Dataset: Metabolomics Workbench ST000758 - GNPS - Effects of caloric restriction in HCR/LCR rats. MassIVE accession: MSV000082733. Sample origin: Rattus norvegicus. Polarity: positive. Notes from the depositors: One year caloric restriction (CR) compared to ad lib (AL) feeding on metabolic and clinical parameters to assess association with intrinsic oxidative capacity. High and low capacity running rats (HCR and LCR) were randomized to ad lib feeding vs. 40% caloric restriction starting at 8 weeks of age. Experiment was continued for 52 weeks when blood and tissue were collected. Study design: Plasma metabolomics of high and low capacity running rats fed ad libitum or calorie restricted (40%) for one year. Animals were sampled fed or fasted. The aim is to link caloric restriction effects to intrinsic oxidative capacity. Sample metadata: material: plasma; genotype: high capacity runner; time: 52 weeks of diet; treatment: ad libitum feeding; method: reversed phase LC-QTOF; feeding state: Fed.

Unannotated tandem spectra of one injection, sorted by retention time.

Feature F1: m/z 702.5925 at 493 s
Mz 135.1180 Int 42 / Mz 149.1342 Int 51 / Mz 161.1320 Int 83 / Mz 287.2667 Int 56 / Mz 317.2145 Int 126 / Mz 333.2008 Int 137 / Mz 333.2248 Int 98 / Mz 334.2074 Int 229 / Mz 369.3514 Int 1000 / Mz 370.3593 Int 347 / Mz 371.1076 Int 46 / Mz 383.3766 Int 70 / Mz 384.3752 Int 152 / Mz 684.5283 Int 78 / Mz 684.5671 Int 94 / Mz 685.5212 Int 47 / Mz 685.5604 Int 525

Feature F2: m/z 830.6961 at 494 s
Mz 184.0717 Int 59 / Mz 575.5062 Int 59 / Mz 632.6321 Int 54 / Mz 650.6429 Int 165 / Mz 668.6522 Int 612 / Mz 795.6370 Int 71 / Mz 812.6743 Int 28 / Mz 813.6176 Int 39 / Mz 813.6483 Int 30 / Mz 822.7073 Int 49 / Mz 830.6909 Int 1000

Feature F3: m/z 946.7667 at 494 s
Mz 575.5046 Int 61 / Mz 576.5104 Int 23 / Mz 577.5167 Int 158 / Mz 578.5261 Int 16 / Mz 579.5255 Int 25 / Mz 601.5279 Int 22 / Mz 603.5314 Int 50 / Mz 611.4766 Int 17 / Mz 613.4828 Int 34 / Mz 615.5152 Int 17 / Mz 629.4744 Int 54 / Mz 637.4828 Int 32 / Mz 645.4792 Int 17 / Mz 655.4916 Int 92 / Mz 673.4980 Int 28 / Mz 731.5689 Int 17 / Mz 875.6870 Int 33 / Mz 893.7135 Int 106 / Mz 893.7446 Int 38 / Mz 911.7286 Int 192 / Mz 929.7377 Int 43 / Mz 946.7670 Int 1000

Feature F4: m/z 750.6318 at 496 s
Mz 369.3513 Int 194 / Mz 383.3663 Int 80 / Mz 397.3830 Int 1000 / Mz 565.4595 Int 50 / Mz 577.5144 Int 42 / Mz 697.5912 Int 124 / Mz 715.5992 Int 100 / Mz 750.6261 Int 708

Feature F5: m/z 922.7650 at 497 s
Mz 467.3764 Int 218 / Mz 493.3862 Int 235 / Mz 505.3938 Int 182 / Mz 515.4159 Int 143 / Mz 531.3923 Int 140 / Mz 549.4149 Int 139 / Mz 573.5025 Int 134 / Mz 577.5206 Int 1000 / Mz 578.5211 Int 128 / Mz 605.4739 Int 359 / Mz 613.4794 Int 151 / Mz 623.4935 Int 129 / Mz 630.4728 Int 117 / Mz 631.4913 Int 340 / Mz 649.5131 Int 119 / Mz 747.6083 Int 136 / Mz 787.6448 Int 114 / Mz 837.6565 Int 142 / Mz 869.7203 Int 768 / Mz 887.7201 Int 912 / Mz 905.6818 Int 237 / Mz 905.7407 Int 120

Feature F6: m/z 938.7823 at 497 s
Mz 149.0245 Int 162 / Mz 279.1589 Int 97 / Mz 391.2841 Int 1000 / Mz 408.2920 Int 53 / Mz 419.3487 Int 286 / Mz 475.4116 Int 367 / Mz 531.4763 Int 60 / Mz 548.5031 Int 556 / Mz 575.4919 Int 121 / Mz 577.5092 Int 138 / Mz 609.4694 Int 72 / Mz 641.4554 Int 74 / Mz 647.4913 Int 91 / Mz 665.4473 Int 76 / Mz 665.5151 Int 71 / Mz 880.7004 Int 122 / Mz 885.7083 Int 57 / Mz 903.6841 Int 138 / Mz 903.7217 Int 145 / Mz 920.7331 Int 89 / Mz 921.7151 Int 79 / Mz 921.7527 Int 68

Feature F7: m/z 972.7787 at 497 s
Mz 369.3492 Int 23 / Mz 575.5116 Int 31 / Mz 577.5196 Int 75 / Mz 578.5178 Int 22 / Mz 579.5309 Int 15 / Mz 601.5137 Int 14 / Mz 603.5347 Int 47 / Mz 637.4915 Int 13 / Mz 655.4917 Int 38 / Mz 657.5090 Int 22 / Mz 663.5004 Int 20 / Mz 681.4912 Int 14 / Mz 681.5133 Int 34 / Mz 837.6624 Int 14 / Mz 901.7084 Int 13 / Mz 901.7414 Int 24 / Mz 919.6732 Int 12 / Mz 919.7377 Int 112 / Mz 937.7473 Int 157 / Mz 955.7372 Int 13 / Mz 955.7633 Int 26 / Mz 972.7830 Int 1000

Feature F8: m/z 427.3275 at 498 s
Mz 118.9232 Int 36 / Mz 162.9459 Int 144 / Mz 180.9557 Int 55 / Mz 184.0751 Int 22 / Mz 185.1173 Int 11 / Mz 222.0255 Int 61 / Mz 264.2548 Int 27 / Mz 264.2729 Int 140 / Mz 409.3373 Int 50 / Mz 418.3206 Int 171 / Mz 427.3244 Int 1000

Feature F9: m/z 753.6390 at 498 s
Mz 147.1189 Int 8 / Mz 161.1306 Int 10 / Mz 369.3494 Int 65 / Mz 370.3547 Int 91 / Mz 383.3669 Int 50 / Mz 384.3694 Int 70 / Mz 397.3813 Int 12 / Mz 398.3876 Int 24 / Mz 399.3888 Int 22 / Mz 453.3576 Int 71 / Mz 454.3585 Int 100 / Mz 479.3696 Int 131 / Mz 480.3753 Int 197 / Mz 577.5173 Int 37 / Mz 578.5209 Int 142 / Mz 700.5898 Int 8 / Mz 718.5730 Int 13 / Mz 718.6081 Int 11 / Mz 736.6110 Int 20 / Mz 753.6310 Int 1000

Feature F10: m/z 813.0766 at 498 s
Mz 184.0723 Int 71 / Mz 264.2685 Int 275 / Mz 453.3578 Int 46 / Mz 479.3753 Int 54 / Mz 614.6218 Int 137 / Mz 632.6295 Int 506 / Mz 650.6407 Int 60 / Mz 794.6833 Int 1000 / Mz 795.6866 Int 68

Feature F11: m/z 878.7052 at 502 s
Mz 184.0731 Int 102 / Mz 277.2155 Int 102 / Mz 463.3414 Int 120 / Mz 491.3718 Int 113 / Mz 549.4874 Int 506 / Mz 561.4509 Int 276 / Mz 587.4658 Int 411 / Mz 589.4811 Int 343 / Mz 615.4983 Int 379 / Mz 719.5806 Int 548 / Mz 825.6942 Int 141 / Mz 843.7057 Int 1000 / Mz 861.6647 Int 46

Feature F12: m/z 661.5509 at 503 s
Mz 201.1707 Int 42 / Mz 251.2603 Int 47 / Mz 293.2183 Int 323 / Mz 367.3427 Int 133 / Mz 369.3508 Int 860 / Mz 378.6516 Int 58 / Mz 477.4541 Int 65 / Mz 625.6011 Int 74 / Mz 643.6232 Int 277 / Mz 643.6439 Int 50 / Mz 661.5507 Int 1000

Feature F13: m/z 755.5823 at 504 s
Mz 135.1163 Int 42 / Mz 161.1334 Int 45 / Mz 369.3521 Int 821 / Mz 370.3552 Int 1000 / Mz 709.5637 Int 60 / Mz 720.5480 Int 168 / Mz 737.5924 Int 83 / Mz 738.5551 Int 64

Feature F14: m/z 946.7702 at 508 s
Mz 575.5030 Int 22 / Mz 577.5179 Int 228 / Mz 578.5215 Int 14 / Mz 579.5267 Int 15 / Mz 601.5198 Int 31 / Mz 603.5322 Int 26 / Mz 611.4667 Int 11 / Mz 613.4789 Int 12 / Mz 629.4786 Int 31 / Mz 631.4899 Int 13 / Mz 637.4788 Int 9 / Mz 647.4882 Int 19 / Mz 655.4907 Int 33 / Mz 673.5007 Int 13 / Mz 743.6179 Int 9 / Mz 771.6142 Int 17 / Mz 893.7192 Int 76 / Mz 895.7338 Int 11 / Mz 911.7307 Int 162 / Mz 929.7354 Int 44 / Mz 946.7718 Int 1000

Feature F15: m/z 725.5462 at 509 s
Mz 287.2751 Int 13 / Mz 319.2293 Int 12 / Mz 320.2288 Int 22 / Mz 321.2316 Int 15 / Mz 357.1999 Int 58 / Mz 369.3495 Int 98 / Mz 370.3546 Int 242 / Mz 371.3580 Int 224 / Mz 372.3612 Int 81 / Mz 396.3711 Int 10 / Mz 540.4399 Int 12 / Mz 559.4180 Int 14 / Mz 672.5626 Int 23 / Mz 690.5808 Int 78 / Mz 707.6010 Int 11 / Mz 723.2344 Int 10 / Mz 725.5428 Int 1000

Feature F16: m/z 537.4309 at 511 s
Mz 169.0869 Int 43 / Mz 287.2709 Int 45 / Mz 369.3537 Int 1000

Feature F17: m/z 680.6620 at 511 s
Mz 59.0630 Int 42 / Mz 277.2155 Int 72 / Mz 295.2282 Int 164 / Mz 368.1697 Int 41 / Mz 369.3509 Int 1000 / Mz 370.3669 Int 44 / Mz 495.2679 Int 167 / Mz 551.3292 Int 162 / Mz 575.4996 Int 47 / Mz 607.3889 Int 284 / Mz 645.5469 Int 47 / Mz 663.4541 Int 693 / Mz 663.5704 Int 342 / Mz 680.6637 Int 479

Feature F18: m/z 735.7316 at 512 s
Mz 88.1136 Int 231 / Mz 147.1154 Int 25 / Mz 233.2301 Int 22 / Mz 243.2146 Int 26 / Mz 264.2674 Int 53 / Mz 349.2001 Int 39 / Mz 369.3528 Int 295 / Mz 370.3555 Int 374 / Mz 381.3539 Int 21 / Mz 382.3524 Int 60 / Mz 383.3697 Int 30 / Mz 384.3741 Int 55 / Mz 604.5972 Int 23 / Mz 612.6298 Int 19 / Mz 619.6112 Int 36 / Mz 630.6162 Int 198 / Mz 648.6240 Int 27 / Mz 648.6392 Int 78 / Mz 700.6111 Int 32 / Mz 718.5604 Int 49 / Mz 718.5928 Int 29 / Mz 735.7319 Int 1000

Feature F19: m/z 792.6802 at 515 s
Mz 88.1133 Int 143 / Mz 369.3514 Int 12 / Mz 491.3727 Int 64 / Mz 493.3876 Int 249 / Mz 495.4053 Int 34 / Mz 519.4024 Int 105 / Mz 577.5154 Int 38 / Mz 603.5345 Int 126 / Mz 775.6313 Int 21 / Mz 775.6542 Int 15 / Mz 792.6779 Int 1000

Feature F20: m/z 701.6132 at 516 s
Mz 135.1181 Int 44 / Mz 147.1180 Int 47 / Mz 243.2114 Int 40 / Mz 287.2738 Int 45 / Mz 297.2369 Int 50 / Mz 315.2014 Int 55 / Mz 333.2041 Int 264 / Mz 369.3509 Int 1000 / Mz 370.3558 Int 404 / Mz 371.3564 Int 457 / Mz 372.3623 Int 214 / Mz 383.3704 Int 86 / Mz 620.6230 Int 47 / Mz 666.5884 Int 171 / Mz 669.5585 Int 64 / Mz 683.5798 Int 47

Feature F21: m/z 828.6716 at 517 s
Mz 184.0732 Int 73 / Mz 527.3770 Int 76 / Mz 529.3913 Int 121 / Mz 531.4033 Int 43 / Mz 555.4015 Int 205 / Mz 577.5190 Int 329 / Mz 603.5331 Int 127 / Mz 648.6499 Int 40 / Mz 793.6343 Int 40 / Mz 810.7003 Int 79 / Mz 811.6436 Int 747 / Mz 828.6778 Int 1000

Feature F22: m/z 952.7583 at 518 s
Mz 293.2124 Int 13 / Mz 313.2754 Int 9 / Mz 325.2166 Int 9 / Mz 575.5036 Int 220 / Mz 577.5180 Int 37 / Mz 599.5004 Int 47 / Mz 601.5145 Int 46 / Mz 605.4708 Int 14 / Mz 625.5142 Int 23 / Mz 629.4791 Int 13 / Mz 631.4917 Int 28 / Mz 635.4673 Int 16 / Mz 637.4833 Int 39 / Mz 653.4727 Int 17 / Mz 655.4909 Int 20 / Mz 661.4819 Int 60 / Mz 679.4927 Int 28 / Mz 899.7076 Int 59 / Mz 917.7165 Int 181 / Mz 934.7457 Int 16 / Mz 935.7316 Int 63 / Mz 952.7509 Int 1000

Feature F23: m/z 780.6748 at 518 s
Mz 59.0629 Int 102 / Mz 135.1174 Int 72 / Mz 317.2115 Int 138 / Mz 369.3499 Int 1000 / Mz 377.2701 Int 100 / Mz 479.3400 Int 315 / Mz 479.3679 Int 146 / Mz 481.3521 Int 395 / Mz 481.3876 Int 250 / Mz 493.3865 Int 495 / Mz 507.4025 Int 409 / Mz 577.5229 Int 165 / Mz 591.5102 Int 65 / Mz 591.5313 Int 133 / Mz 605.5496 Int 702 / Mz 663.5296 Int 60 / Mz 685.5547 Int 307 / Mz 703.5706 Int 71 / Mz 745.5474 Int 91 / Mz 745.6092 Int 168 / Mz 745.6493 Int 84 / Mz 763.6277 Int 249

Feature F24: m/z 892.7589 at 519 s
Mz 277.2150 Int 95 / Mz 369.3510 Int 109 / Mz 477.3593 Int 73 / Mz 491.3734 Int 139 / Mz 493.3849 Int 85 / Mz 533.4176 Int 60 / Mz 563.5013 Int 723 / Mz 575.4645 Int 435 / Mz 577.5162 Int 97 / Mz 587.4627 Int 51 / Mz 589.4826 Int 170 / Mz 593.4177 Int 77 / Mz 595.4376 Int 93 / Mz 601.5063 Int 396 / Mz 603.4960 Int 53 / Mz 615.4960 Int 577 / Mz 619.4433 Int 49 / Mz 733.5946 Int 513 / Mz 839.6973 Int 104 / Mz 839.7197 Int 53 / Mz 857.7187 Int 1000 / Mz 875.6985 Int 651

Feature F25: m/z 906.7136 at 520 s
Mz 277.2157 Int 66 / Mz 491.3724 Int 97 / Mz 492.3741 Int 50 / Mz 508.4066 Int 72 / Mz 532.4062 Int 93 / Mz 533.4118 Int 68 / Mz 575.5020 Int 126 / Mz 576.5051 Int 235 / Mz 577.5096 Int 444 / Mz 587.4672 Int 53 / Mz 589.4799 Int 201 / Mz 590.4843 Int 87 / Mz 591.4893 Int 119 / Mz 613.4777 Int 60 / Mz 614.4838 Int 156 / Mz 615.4910 Int 453 / Mz 633.5022 Int 53 / Mz 747.6107 Int 174 / Mz 771.6402 Int 88 / Mz 853.7177 Int 276 / Mz 871.7303 Int 1000 / Mz 889.6906 Int 233

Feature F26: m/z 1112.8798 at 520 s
Mz 301.2166 Int 44 / Mz 319.2255 Int 79 / Mz 337.2365 Int 113 / Mz 369.3514 Int 1000 / Mz 669.5601 Int 50 / Mz 687.5699 Int 127 / Mz 705.5804 Int 386 / Mz 722.6054 Int 647 / Mz 808.5919 Int 52 / Mz 1112.8766 Int 396

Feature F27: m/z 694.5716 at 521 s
Mz 291.1961 Int 59 / Mz 309.2084 Int 76 / Mz 369.3505 Int 602 / Mz 579.5331 Int 1000 / Mz 676.6625 Int 299 / Mz 677.5574 Int 84

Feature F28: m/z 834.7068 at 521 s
Mz 184.0731 Int 113 / Mz 261.2219 Int 46 / Mz 369.3518 Int 144 / Mz 517.4203 Int 49 / Mz 521.4572 Int 187 / Mz 523.4663 Int 54 / Mz 533.3910 Int 56 / Mz 535.3964 Int 92 / Mz 543.4509 Int 59 / Mz 545.4414 Int 47 / Mz 545.4648 Int 68 / Mz 571.4651 Int 89 / Mz 573.4929 Int 76 / Mz 575.5024 Int 74 / Mz 603.5377 Int 110 / Mz 633.5908 Int 45 / Mz 776.6147 Int 86 / Mz 781.6713 Int 42 / Mz 799.6830 Int 1000 / Mz 817.6808 Int 87

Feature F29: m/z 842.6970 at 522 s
Mz 184.0742 Int 63 / Mz 369.3495 Int 40 / Mz 543.4036 Int 102 / Mz 547.4828 Int 48 / Mz 569.4199 Int 246 / Mz 571.4695 Int 50 / Mz 577.5159 Int 328 / Mz 603.5272 Int 88 / Mz 807.6389 Int 73 / Mz 825.6761 Int 1000 / Mz 842.7009 Int 962

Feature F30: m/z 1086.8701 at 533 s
Mz 293.2108 Int 167 / Mz 311.2222 Int 206 / Mz 369.3515 Int 1000 / Mz 391.2823 Int 48 / Mz 679.5634 Int 302 / Mz 696.5896 Int 580 / Mz 1086.8636 Int 885

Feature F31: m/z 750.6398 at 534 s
Mz 301.2158 Int 57 / Mz 319.2270 Int 82 / Mz 369.3487 Int 99 / Mz 397.3817 Int 1000 / Mz 715.5986 Int 131 / Mz 750.6341 Int 704

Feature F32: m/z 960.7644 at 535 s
Mz 599.5009 Int 487 / Mz 621.4854 Int 84 / Mz 623.5020 Int 307 / Mz 625.5170 Int 163 / Mz 645.4838 Int 85 / Mz 907.7469 Int 47 / Mz 925.7245 Int 1000 / Mz 943.7285 Int 64

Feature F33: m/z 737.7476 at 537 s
Mz 88.1134 Int 324 / Mz 264.2683 Int 31 / Mz 369.3465 Int 20 / Mz 370.3597 Int 19 / Mz 383.3655 Int 158 / Mz 384.3685 Int 180 / Mz 614.6254 Int 15 / Mz 632.6292 Int 178 / Mz 650.6388 Int 82 / Mz 702.5903 Int 29 / Mz 720.6086 Int 17 / Mz 735.3831 Int 19 / Mz 737.7469 Int 1000

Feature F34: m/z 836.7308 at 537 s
Mz 261.2204 Int 111 / Mz 369.3514 Int 69 / Mz 523.4734 Int 276 / Mz 545.4560 Int 277 / Mz 573.4886 Int 256 / Mz 783.6760 Int 98 / Mz 801.6952 Int 1000 / Mz 836.7233 Int 731

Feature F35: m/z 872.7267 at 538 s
Mz 184.0727 Int 64 / Mz 285.2217 Int 12 / Mz 535.4731 Int 64 / Mz 537.4907 Int 37 / Mz 549.4840 Int 23 / Mz 559.4759 Int 13 / Mz 561.4886 Int 51 / Mz 571.4736 Int 12 / Mz 573.4454 Int 16 / Mz 575.4720 Int 56 / Mz 577.5211 Int 35 / Mz 579.5173 Int 12 / Mz 581.4533 Int 13 / Mz 599.4963 Int 17 / Mz 601.4890 Int 26 / Mz 613.4805 Int 49 / Mz 615.4966 Int 14 / Mz 616.5048 Int 21 / Mz 837.6977 Int 216 / Mz 854.7351 Int 22 / Mz 855.7096 Int 246 / Mz 872.7191 Int 1000

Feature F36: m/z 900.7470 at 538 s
Mz 575.4990 Int 43 / Mz 585.4855 Int 60 / Mz 587.5033 Int 65 / Mz 597.4874 Int 74 / Mz 627.4570 Int 57 / Mz 865.7222 Int 1000 / Mz 883.7016 Int 123 / Mz 900.7424 Int 964

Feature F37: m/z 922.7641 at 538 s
Mz 184.0738 Int 78 / Mz 291.2010 Int 47 / Mz 491.3989 Int 49 / Mz 515.4104 Int 77 / Mz 532.4338 Int 56 / Mz 561.4859 Int 797 / Mz 575.4979 Int 101 / Mz 577.5122 Int 120 / Mz 579.5235 Int 112 / Mz 585.4855 Int 84 / Mz 587.4982 Int 49 / Mz 589.4762 Int 49 / Mz 593.5410 Int 45 / Mz 607.4569 Int 53 / Mz 616.5016 Int 110 / Mz 617.5202 Int 53 / Mz 623.4818 Int 50 / Mz 631.5225 Int 49 / Mz 645.4963 Int 102 / Mz 763.6270 Int 67 / Mz 887.7128 Int 1000 / Mz 905.7177 Int 311

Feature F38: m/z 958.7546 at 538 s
Mz 369.3517 Int 662 / Mz 577.5160 Int 126 / Mz 579.5270 Int 93 / Mz 599.5043 Int 192 / Mz 601.5187 Int 93 / Mz 603.5295 Int 162 / Mz 604.5346 Int 91 / Mz 605.5438 Int 196 / Mz 613.4789 Int 184 / Mz 623.5010 Int 117 / Mz 629.5504 Int 143 / Mz 637.4843 Int 122 / Mz 639.4923 Int 124 / Mz 641.5081 Int 267 / Mz 643.5327 Int 141 / Mz 661.4822 Int 158 / Mz 666.5151 Int 89 / Mz 667.5261 Int 142 / Mz 799.6410 Int 155 / Mz 905.7550 Int 435 / Mz 923.7648 Int 1000 / Mz 941.7212 Int 669

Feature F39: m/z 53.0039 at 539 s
Mz 52.8433 Int 35 / Mz 53.0058 Int 1000 / Mz 53.0243 Int 168

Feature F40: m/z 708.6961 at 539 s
Mz 59.0636 Int 103 / Mz 264.2634 Int 11 / Mz 367.3388 Int 76 / Mz 368.3389 Int 112 / Mz 369.3419 Int 126 / Mz 369.3681 Int 12 / Mz 370.3538 Int 21 / Mz 371.3577 Int 48 / Mz 372.3549 Int 21 / Mz 373.3593 Int 15 / Mz 386.3452 Int 13 / Mz 409.3329 Int 50 / Mz 411.3545 Int 23 / Mz 435.3411 Int 14 / Mz 435.3744 Int 13 / Mz 603.5370 Int 29 / Mz 632.6429 Int 17 / Mz 650.6389 Int 20 / Mz 673.5789 Int 16 / Mz 691.5471 Int 19 / Mz 691.7227 Int 21 / Mz 708.6878 Int 1000

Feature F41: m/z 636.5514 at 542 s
Mz 161.0954 Int 270 / Mz 203.1053 Int 307 / Mz 205.1909 Int 43 / Mz 217.1546 Int 89 / Mz 219.1059 Int 45 / Mz 233.1477 Int 46 / Mz 259.1748 Int 91 / Mz 275.1664 Int 170 / Mz 276.1732 Int 178 / Mz 369.3545 Int 44 / Mz 370.3527 Int 86 / Mz 473.3933 Int 358 / Mz 473.4121 Int 97 / Mz 517.4525 Int 129 / Mz 529.4565 Int 1000 / Mz 545.4608 Int 539 / Mz 546.4638 Int 80 / Mz 583.6166 Int 73 / Mz 618.6181 Int 75 / Mz 636.5480 Int 57

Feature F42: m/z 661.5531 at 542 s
Mz 203.1769 Int 46 / Mz 243.2066 Int 72 / Mz 257.1883 Int 67 / Mz 346.3373 Int 66 / Mz 367.3352 Int 64 / Mz 369.3496 Int 1000 / Mz 381.3122 Int 209 / Mz 383.3297 Int 309 / Mz 383.3685 Int 41 / Mz 626.6095 Int 357 / Mz 643.5339 Int 43 / Mz 644.5869 Int 43 / Mz 647.4509 Int 96 / Mz 661.5499 Int 936

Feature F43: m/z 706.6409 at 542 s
Mz 302.2184 Int 44 / Mz 367.3350 Int 356 / Mz 368.3379 Int 52 / Mz 369.3504 Int 448 / Mz 370.3547 Int 1000 / Mz 371.3579 Int 558 / Mz 671.5662 Int 406

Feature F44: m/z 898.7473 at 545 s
Mz 285.2204 Int 36 / Mz 537.4810 Int 49 / Mz 561.4827 Int 247 / Mz 563.5014 Int 186 / Mz 577.5156 Int 55 / Mz 583.4720 Int 52 / Mz 587.5038 Int 65 / Mz 601.4771 Int 70 / Mz 607.4672 Int 31 / Mz 613.4780 Int 53 / Mz 621.4852 Int 92 / Mz 811.5893 Int 38 / Mz 863.7077 Int 668 / Mz 881.7236 Int 412 / Mz 898.7406 Int 1000

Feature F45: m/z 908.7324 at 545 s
Mz 549.4875 Int 51 / Mz 573.4866 Int 43 / Mz 575.5010 Int 278 / Mz 577.5173 Int 32 / Mz 579.5336 Int 89 / Mz 589.4802 Int 120 / Mz 611.4666 Int 93 / Mz 617.5151 Int 79 / Mz 635.4653 Int 223 / Mz 637.4789 Int 46 / Mz 749.6274 Int 79 / Mz 873.7482 Int 132 / Mz 891.7053 Int 705 / Mz 908.7413 Int 1000

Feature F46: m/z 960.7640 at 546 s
Mz 88.1134 Int 148 / Mz 277.2138 Int 55 / Mz 313.2735 Int 61 / Mz 578.5170 Int 67 / Mz 579.5315 Int 60 / Mz 597.4863 Int 97 / Mz 599.5011 Int 478 / Mz 603.5287 Int 132 / Mz 613.4847 Int 53 / Mz 615.4965 Int 270 / Mz 623.5048 Int 150 / Mz 625.5187 Int 59 / Mz 631.4940 Int 63 / Mz 639.4930 Int 64 / Mz 643.5226 Int 179 / Mz 649.5215 Int 118 / Mz 661.4801 Int 114 / Mz 663.4954 Int 124 / Mz 801.6573 Int 158 / Mz 907.7611 Int 108 / Mz 925.7254 Int 1000 / Mz 943.7307 Int 940

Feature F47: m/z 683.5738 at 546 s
Mz 123.1141 Int 33 / Mz 133.0960 Int 37 / Mz 135.1189 Int 37 / Mz 147.1151 Int 38 / Mz 159.1154 Int 37 / Mz 161.1323 Int 37 / Mz 215.1766 Int 52 / Mz 243.2117 Int 39 / Mz 257.2231 Int 37 / Mz 297.2583 Int 86 / Mz 303.2309 Int 111 / Mz 367.3357 Int 449 / Mz 368.3378 Int 715 / Mz 369.3512 Int 293 / Mz 370.3527 Int 464 / Mz 371.3548 Int 259 / Mz 372.3618 Int 86 / Mz 381.3515 Int 513 / Mz 383.3637 Int 120 / Mz 386.3470 Int 80 / Mz 648.5714 Int 454 / Mz 683.5670 Int 1000

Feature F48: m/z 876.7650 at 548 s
Mz 261.2198 Int 77 / Mz 559.4712 Int 145 / Mz 563.5018 Int 193 / Mz 585.4842 Int 54 / Mz 599.5007 Int 192 / Mz 823.7118 Int 64 / Mz 841.7239 Int 1000 / Mz 876.7563 Int 500

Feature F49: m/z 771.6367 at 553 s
Mz 59.0634 Int 51 / Mz 161.1345 Int 22 / Mz 175.1471 Int 14 / Mz 273.2564 Int 25 / Mz 325.1992 Int 86 / Mz 325.2204 Int 38 / Mz 343.2032 Int 12 / Mz 343.2162 Int 67 / Mz 345.2401 Int 16 / Mz 369.3481 Int 276 / Mz 370.3506 Int 29 / Mz 370.3740 Int 29 / Mz 385.2276 Int 78 / Mz 403.2393 Int 58 / Mz 414.3242 Int 13 / Mz 711.5725 Int 53 / Mz 712.5378 Int 21 / Mz 712.5820 Int 36 / Mz 736.5110 Int 40 / Mz 753.6716 Int 35 / Mz 754.6077 Int 23 / Mz 771.6331 Int 1000

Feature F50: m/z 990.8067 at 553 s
Mz 303.2345 Int 15 / Mz 369.3513 Int 142 / Mz 587.4459 Int 17 / Mz 605.4547 Int 139 / Mz 627.5289 Int 19 / Mz 628.5334 Int 15 / Mz 649.5211 Int 14 / Mz 651.5232 Int 13 / Mz 653.5474 Int 17 / Mz 673.5268 Int 19 / Mz 712.5746 Int 16 / Mz 955.7684 Int 315 / Mz 973.7973 Int 304 / Mz 990.8099 Int 1000

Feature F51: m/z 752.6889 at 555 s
Mz 88.1134 Int 351 / Mz 365.1527 Int 19 / Mz 365.1682 Int 14 / Mz 369.3524 Int 36 / Mz 370.3589 Int 18 / Mz 734.6085 Int 16 / Mz 752.6871 Int 1000

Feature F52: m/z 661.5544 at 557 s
Mz 243.2092 Int 40 / Mz 275.2024 Int 66 / Mz 293.2101 Int 216 / Mz 367.3259 Int 50 / Mz 369.3504 Int 1000 / Mz 383.3600 Int 47 / Mz 643.6309 Int 93 / Mz 661.5502 Int 291

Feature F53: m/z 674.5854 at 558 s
Mz 359.3450 Int 158 / Mz 639.6199 Int 1000 / Mz 674.5862 Int 109

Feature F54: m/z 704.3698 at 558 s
Mz 301.2159 Int 50 / Mz 319.2263 Int 314 / Mz 369.3516 Int 1000 / Mz 687.5665 Int 417

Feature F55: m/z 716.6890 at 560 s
Mz 59.0627 Int 198 / Mz 88.1128 Int 20 / Mz 161.1316 Int 28 / Mz 285.2509 Int 24 / Mz 297.2733 Int 18 / Mz 299.2867 Int 33 / Mz 301.2147 Int 24 / Mz 317.2091 Int 112 / Mz 319.2170 Int 33 / Mz 319.2316 Int 28 / Mz 333.1987 Int 31 / Mz 367.3366 Int 28 / Mz 369.3490 Int 234 / Mz 370.3555 Int 26 / Mz 381.3504 Int 168 / Mz 383.3675 Int 200 / Mz 397.3875 Int 38 / Mz 699.5486 Int 41 / Mz 699.5721 Int 100 / Mz 699.5958 Int 50 / Mz 699.6288 Int 22 / Mz 716.6898 Int 1000

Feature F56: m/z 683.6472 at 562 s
Mz 367.3358 Int 160 / Mz 368.3396 Int 231 / Mz 369.3515 Int 670 / Mz 370.3552 Int 1000 / Mz 648.5778 Int 351

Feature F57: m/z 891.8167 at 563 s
Mz 261.2204 Int 51 / Mz 573.4843 Int 62 / Mz 574.4880 Int 120 / Mz 577.5164 Int 105 / Mz 578.5197 Int 190 / Mz 599.5011 Int 79 / Mz 600.5043 Int 178 / Mz 838.7314 Int 99 / Mz 856.7429 Int 1000 / Mz 874.7396 Int 53

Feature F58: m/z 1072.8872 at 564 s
Mz 279.2320 Int 40 / Mz 295.2240 Int 58 / Mz 296.2299 Int 44 / Mz 367.3347 Int 407 / Mz 369.3516 Int 887 / Mz 370.3558 Int 94 / Mz 391.2833 Int 125 / Mz 647.5729 Int 488 / Mz 663.5496 Int 40 / Mz 664.5714 Int 118 / Mz 665.5730 Int 167 / Mz 682.6066 Int 218 / Mz 971.8381 Int 43 / Mz 1055.7727 Int 45 / Mz 1072.8783 Int 1000

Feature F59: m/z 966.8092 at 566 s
Mz 601.5128 Int 82 / Mz 603.5311 Int 150 / Mz 604.5349 Int 53 / Mz 605.5382 Int 53 / Mz 649.5149 Int 200 / Mz 651.5325 Int 54 / Mz 931.7686 Int 1000 / Mz 966.8033 Int 697

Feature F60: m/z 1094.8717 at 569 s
Mz 319.2252 Int 404 / Mz 369.3518 Int 542 / Mz 687.5663 Int 1000 / Mz 704.5914 Int 171 / Mz 1094.8730 Int 412

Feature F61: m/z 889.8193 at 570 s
Mz 277.2162 Int 100 / Mz 278.2190 Int 49 / Mz 575.5010 Int 53 / Mz 576.5057 Int 98 / Mz 577.5176 Int 119 / Mz 578.5210 Int 206 / Mz 589.4811 Int 149 / Mz 590.4849 Int 268 / Mz 592.4995 Int 62 / Mz 615.4976 Int 198 / Mz 616.5010 Int 449 / Mz 854.7252 Int 61 / Mz 872.7394 Int 1000

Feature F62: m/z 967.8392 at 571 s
Mz 578.5215 Int 60 / Mz 603.5355 Int 63 / Mz 604.5363 Int 90 / Mz 629.5494 Int 54 / Mz 630.5502 Int 98 / Mz 650.5262 Int 78 / Mz 932.7758 Int 1000

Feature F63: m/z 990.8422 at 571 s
Mz 369.3517 Int 51 / Mz 625.5112 Int 55 / Mz 627.5334 Int 64 / Mz 629.5490 Int 415 / Mz 653.5483 Int 115 / Mz 955.7744 Int 1000 / Mz 973.7828 Int 217
